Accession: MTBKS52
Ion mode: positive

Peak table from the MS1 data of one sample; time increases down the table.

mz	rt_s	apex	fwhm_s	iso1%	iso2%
111.521	370	1.2e1	3	-	-
110.021	370	1.9e1	9	-	-
159.964	370	1.2e1	11	-	-
110.516	370	3.1e0	6	-	-
129.955	370	3.0e0	3	-	-
145.932	371	1.2e1	7	-	-
114.973	371	1.1e1	5	-	-
100.011	371	5.1e0	3	-	-
236.947	371	9.1e0	4	-	-
165.979	372	3.0e0	6	-	-
116.981	372	3.0e0	3	-	-
127.966	373	4.1e0	4	-	-
126.957	373	4.1e0	5	-	-
116.070	373	4.1e0	4	-	-
137.961	373	2.0e0	9	-	-
182.977	374	1.7e1	4	-	-
117.935	374	6.9e0	4	-	-
112.019	374	2.4e1	11	-	-
112.959	374	1.5e1	7	-	-
1283.231	374	2.0e0	5	-	-
129.952	375	6.1e0	3	-	-
100.009	375	4.1e0	3	-	-
689.236	376	1.8e1	3	-	-
102.137	376	2.0e0	4	-	-
169.983	376	2.0e1	5	-	-
143.966	376	8.1e0	6	-	-
147.968	377	6.1e0	3	-	-
131.968	377	3.0e0	4	-	-
689.204	378	2.1e1	4	-	-
331.072	378	6.6e0	5	-	-
509.127	378	7.9e0	5	-	-
156.966	379	1.1e1	5	-	-
197.155	379	7.1e0	3	-	-
209.155	379	4.1e0	2	-	-
179.142	379	2.0e1	5	-	-
114.972	379	1.5e1	7	-	-
180.147	379	5.1e0	4	-	-
342.259	379	5.1e0	5	-	-
303.878	380	8.1e0	4	-	-
145.927	380	6.5e0	4	-	-
143.960	380	1.0e1	4	-	-
101.505	380	3.0e0	7	-	-
117.939	382	9.8e0	5	-	-
126.958	382	6.1e0	7	-	-
442.257	382	8.1e0	4	-	-
137.992	382	5.1e0	5	-	-
124.964	382	4.1e0	6	-	-
176.964	383	3.9e0	4	-	-
177.059	383	1.9e1	3	-	-
171.998	384	1.3e1	7	-	-
100.510	384	1.2e1	11	-	-
115.966	384	2.0e1	2	-	-
803.218	384	1.4e1	4	-	-
145.941	385	1.5e1	6	-	-
158.004	385	1.3e1	3	-	-
177.054	385	1.5e1	3	-	-
110.522	386	4.1e0	4	-	-
156.972	386	9.1e0	5	-	-
112.954	386	8.1e0	4	-	-
764.591	386	4.1e0	4	-	-
184.985	387	8.1e0	6	-	-
160.994	387	4.1e0	3	-	-
112.980	387	9.0e0	4	-	-
169.989	388	1.9e1	3	-	-
208.948	388	7.7e0	4	-	-
405.137	388	3.0e0	3	-	-
158.004	388	1.3e1	4	-	-
117.961	388	6.1e0	5	-	-
130.011	389	1.3e1	3	-	-
185.990	389	4.1e0	6	-	-
102.096	389	4.1e0	4	-	-
112.958	389	1.1e1	3	-	-
129.950	390	4.1e0	4	-	-
101.044	390	4.1e0	3	-	-
110.020	391	2.0e1	19	-	-
169.979	391	1.7e1	5	-	-
171.995	391	1.6e1	7	-	-
171.989	391	1.1e1	6	-	-
102.032	392	6.1e0	3	-	-
139.021	393	5.1e0	4	-	-
101.969	393	3.0e0	5	-	-
182.982	393	9.1e0	4	-	-
139.109	393	2.0e0	4	-	-
111.522	394	9.8e0	9	-	-
102.011	394	6.1e0	3	-	-
154.992	395	1.4e1	7	-	-
115.962	395	1.5e1	6	-	-
111.984	396	2.5e1	15	-	-
315.233	396	1.8e1	3	-	-
127.959	397	3.3e0	3	-	-
137.986	398	4.1e0	3	-	-
130.009	400	1.0e1	5	-	-
113.017	400	7.9e0	4	-	-
117.938	401	8.1e0	3	-	-
129.952	401	5.1e0	4	-	-
102.097	402	4.1e0	9	-	-
112.518	402	3.0e0	5	-	-
154.993	402	1.7e1	12	-	-
141.006	403	7.1e0	5	-	-
100.510	403	1.5e1	29	-	-
144.986	403	5.1e0	9	-	-
115.966	404	2.1e1	15	-	-
117.965	404	6.1e0	6	-	-
100.013	404	5.1e0	5	-	-
110.518	405	4.1e0	3	-	-
145.932	405	1.7e1	7	-	-
171.995	405	1.3e1	9	-	-
154.987	406	1.4e1	3	-	-
130.006	406	9.1e0	5	-	-
258.889	406	1.1e1	7	-	-
158.005	408	1.8e1	4	-	-
102.507	408	6.0e0	7	-	-
102.031	409	7.2e0	2	-	-
125.970	409	3.0e0	5	-	-
253.909	409	2.0e0	4	-	-
110.020	410	2.2e1	12	-	-
171.991	411	1.5e1	5	-	-
258.891	411	1.0e1	3	-	-
112.956	411	1.4e1	3	-	-
157.998	411	1.2e1	6	-	-
184.985	412	1.0e1	5	-	-
113.021	412	5.1e0	7	-	-
158.005	413	1.2e1	4	-	-
149.030	413	5.1e0	9	-	-
142.990	413	4.1e0	7	-	-
112.973	414	7.9e0	3	-	-
102.127	414	3.0e0	5	-	-
154.990	414	1.4e1	3	-	-
140.993	415	9.1e0	3	-	-
113.012	415	5.1e0	5	-	-
125.985	415	2.0e0	6	-	-
112.016	416	3.6e1	37	-	-
114.970	416	1.1e1	3	-	-
111.984	417	1.6e1	5	-	-
143.037	417	3.3e0	4	-	-
159.971	417	1.2e1	5	-	-
102.028	418	6.4e0	6	-	-
599.311	418	2.5e1	5	-	-
102.093	418	7.1e0	6	-	-
157.084	418	4.1e0	5	-	-
105.958	418	3.0e0	3	-	-
165.986	419	5.1e0	5	-	-
115.965	420	1.8e1	2	-	-
201.003	420	5.1e0	6	-	-
110.016	420	2.0e1	7	-	-
111.521	421	1.2e1	6	-	-
114.975	421	1.0e1	3	-	-
113.021	421	6.1e0	4	-	-
112.020	422	2.5e1	7	-	-
159.964	422	1.2e1	8	-	-
110.521	422	3.0e0	6	-	-
158.004	422	1.6e1	5	-	-
115.962	422	1.5e1	3	-	-
157.038	422	3.0e0	2	-	-
100.006	423	3.0e0	3	-	-
126.962	423	4.2e0	4	-	-
140.996	424	4.1e0	2	-	-
112.964	425	9.4e0	4	-	-
102.034	426	7.2e0	7	-	-
559.269	426	3.0e0	7	-	-
111.987	427	2.0e1	13	-	-
387.161	427	1.5e1	5	-	-
153.981	427	6.1e0	4	-	-
113.020	427	5.1e0	7	-	-
115.966	427	1.3e1	3	-	-
361.276	427	9.1e0	5	-	-
149.134	428	3.1e1	3	-	-
213.149	428	1.3e1	4	-	-
114.971	428	1.1e1	7	-	-
385.151	428	3.5e1	3	-	-
145.934	428	1.8e1	6	-	-
177.129	428	1.6e1	3	-	-
208.941	428	3.0e0	4	-	-
374.293	429	3.0e1	3	-	-
360.277	429	3.0e1	4	-	-
267.061	429	1.5e1	4	-	-
277.209	429	1.3e1	4	-	-
102.096	430	6.1e0	8	-	-
165.981	430	4.1e0	5	-	-
159.123	430	1.5e1	7	-	-
393.142	431	4.1e0	3	-	-
156.969	432	1.1e1	8	-	-
114.970	432	1.1e1	4	-	-
112.520	432	5.1e0	3	-	-
124.949	433	4.7e0	4	-	-
153.988	433	4.1e0	2	-	-
142.962	433	3.0e0	5	-	-
249.062	433	2.0e0	6	-	-
171.995	434	1.2e1	4	-	-
112.962	434	1.3e1	4	-	-
102.012	434	6.1e0	3	-	-
142.990	435	4.1e0	3	-	-
139.993	436	1.4e1	8	-	-
169.979	436	1.8e1	4	-	-
144.983	437	4.1e0	3	-	-
102.508	437	4.1e0	4	-	-
159.964	438	1.4e1	7	-	-
112.957	439	1.3e1	11	-	-
111.521	439	1.0e1	8	-	-
156.973	440	1.5e1	4	-	-
